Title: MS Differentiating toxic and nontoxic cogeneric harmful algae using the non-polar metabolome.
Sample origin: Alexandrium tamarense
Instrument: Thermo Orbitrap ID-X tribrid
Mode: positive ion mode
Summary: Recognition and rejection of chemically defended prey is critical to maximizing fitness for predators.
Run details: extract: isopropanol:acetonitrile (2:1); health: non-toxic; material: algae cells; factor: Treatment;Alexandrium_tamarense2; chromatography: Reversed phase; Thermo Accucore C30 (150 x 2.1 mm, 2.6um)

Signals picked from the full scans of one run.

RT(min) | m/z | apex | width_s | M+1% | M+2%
7.28 | 920.828 | 1.4e6 | 4 | 63 | -
7.28 | 1811.412 | 1.2e6 | 4 | 144 | -
7.28 | 944.828 | 1.1e6 | 5 | - | -
7.28 | 1861.427 | 9.0e5 | 3 | 88 | 108
7.28 | 1785.394 | 8.0e5 | 11 | - | -
7.28 | 943.736 | 7.9e5 | 10 | 79 | -
7.28 | 904.760 | 6.9e5 | 4 | - | -
7.28 | 816.687 | 6.7e5 | 5 | - | -
7.28 | 695.576 | 6.7e5 | 4 | - | -
7.29 | 1096.852 | 2.9e6 | 4 | 88 | 34
7.29 | 856.739 | 1.8e6 | 4 | 63 | -
7.29 | 864.765 | 1.5e6 | 6 | - | -
7.29 | 870.755 | 1.2e6 | 4 | 54 | -
7.29 | 1146.942 | 1.2e6 | 3 | 60 | -
7.29 | 970.843 | 1.0e6 | 4 | 64 | -
7.29 | 869.722 | 7.5e5 | 14 | 45 | -
7.29 | 914.781 | 7.3e5 | 5 | 51 | -
7.29 | 846.755 | 7.0e5 | 4 | 65 | -
7.29 | 1009.862 | 6.5e5 | 7 | - | -
7.29 | 791.616 | 6.4e5 | 3 | - | -
7.29 | 1433.153 | 6.3e5 | 3 | 134 | -
7.30 | 1024.833 | 5.5e6 | 5 | 66 | 30
7.30 | 1074.848 | 5.0e6 | 4 | 104 | 24
7.30 | 968.770 | 2.2e6 | 4 | 76 | -
7.30 | 1018.786 | 1.8e6 | 3 | 91 | 42
7.30 | 1006.843 | 1.5e6 | 5 | - | -
7.30 | 698.630 | 1.2e6 | 4 | 44 | -
7.30 | 882.755 | 1.2e6 | 5 | 68 | -
7.30 | 891.784 | 1.0e6 | 6 | - | -
7.30 | 1086.818 | 9.0e5 | 3 | 88 | -
7.30 | 1913.458 | 8.8e5 | 2 | 178 | -
7.30 | 1964.478 | 8.0e5 | 3 | - | -
7.30 | 810.719 | 6.8e5 | 6 | - | -
7.30 | 1084.851 | 6.6e5 | 6 | 85 | -
7.30 | 817.690 | 6.5e5 | 12 | 57 | -
7.31 | 838.728 | 4.6e6 | 4 | 69 | -
7.31 | 754.635 | 4.5e6 | 4 | 48 | 14
7.31 | 995.710 | 4.0e6 | 3 | 67 | 24
7.31 | 737.608 | 3.0e6 | 4 | 54 | -
7.31 | 945.694 | 2.6e6 | 5 | 81 | 33
7.31 | 1110.848 | 1.3e6 | 4 | 88 | 32
7.31 | 832.739 | 1.2e6 | 5 | 65 | -
7.31 | 963.784 | 9.6e5 | 3 | - | -
7.31 | 1020.859 | 9.5e5 | 4 | 71 | -
7.31 | 891.705 | 8.4e5 | 3 | - | -
7.31 | 1046.729 | 6.9e5 | 3 | - | -
7.32 | 952.739 | 1.3e6 | 4 | 67 | 30
7.32 | 980.828 | 1.1e6 | 9 | - | -
7.32 | 865.769 | 8.7e5 | 10 | - | -
7.32 | 1124.864 | 7.9e5 | 3 | 89 | 41
7.32 | 721.654 | 7.4e5 | 4 | - | -
7.33 | 888.765 | 2.3e6 | 7 | 82 | -
7.33 | 1007.847 | 1.2e6 | 6 | - | -
7.33 | 479.392 | 1.1e6 | 12 | - | -
7.33 | 810.697 | 1.0e6 | 3 | - | -
7.33 | 1045.726 | 6.5e5 | 3 | - | -
7.33 | 784.703 | 6.2e5 | 6 | 63 | -
7.33 | 720.650 | 6.2e5 | 4 | - | -
7.34 | 784.718 | 2.3e6 | 3 | 60 | 17
7.34 | 838.750 | 2.1e6 | 5 | 70 | -
7.34 | 871.822 | 1.3e6 | 3 | 62 | -
7.34 | 1012.796 | 1.1e6 | 3 | 74 | -
7.34 | 1303.364 | 1.1e6 | 3 | 111 | 69
7.34 | 1306.363 | 1.1e6 | 3 | 35 | -
7.34 | 1087.852 | 7.7e5 | 3 | - | -
7.35 | 869.663 | 3.6e6 | 6 | 62 | 20
7.35 | 1327.063 | 1.5e6 | 4 | 68 | -
7.35 | 750.661 | 1.2e6 | 4 | 43 | -
7.35 | 843.706 | 1.0e6 | 8 | 51 | -
7.35 | 945.610 | 9.3e5 | 2 | - | -
7.35 | 885.839 | 8.5e5 | 3 | - | -
7.35 | 919.678 | 5.2e6 | 4 | 60 | 28
7.35 | 800.677 | 2.2e6 | 5 | 62 | -
7.35 | 893.743 | 1.6e6 | 4 | - | -
7.35 | 1761.397 | 1.3e6 | 3 | 167 | -
7.35 | 1736.385 | 8.7e5 | 5 | - | -
7.35 | 919.756 | 8.2e5 | 4 | - | -
7.36 | 876.708 | 3.9e6 | 4 | 71 | 22
7.36 | 815.695 | 1.2e6 | 2 | - | -
7.36 | 958.843 | 6.8e5 | 10 | - | -
7.37 | 942.755 | 2.7e6 | 4 | - | -
7.37 | 943.758 | 2.7e6 | 3 | - | -
7.37 | 972.765 | 1.2e6 | 3 | 73 | -
7.37 | 724.645 | 6.2e5 | 7 | - | -
7.38 | 1447.169 | 5.4e6 | 4 | 101 | 53
7.38 | 872.770 | 4.7e6 | 4 | 70 | 22
7.38 | 1473.184 | 2.9e6 | 4 | 101 | 49
7.38 | 1066.786 | 2.7e6 | 3 | 82 | 31
7.38 | 793.632 | 2.5e6 | 3 | 59 | -
7.38 | 1421.153 | 2.1e6 | 3 | 87 | 55
7.38 | 882.776 | 2.0e6 | 4 | 53 | -
7.38 | 816.708 | 2.0e6 | 4 | 52 | -
7.38 | 908.792 | 1.7e6 | 3 | 66 | -
7.38 | 906.776 | 1.2e6 | 3 | 45 | -
7.38 | 711.571 | 1.1e6 | 5 | 45 | -
7.38 | 846.718 | 1.0e6 | 4 | - | -
7.38 | 812.692 | 6.2e5 | 3 | 53 | -
7.39 | 798.676 | 8.6e5 | 5 | 66 | -
7.39 | 1380.109 | 7.2e5 | 2 | - | -
7.39 | 748.661 | 6.9e5 | 4 | 60 | -
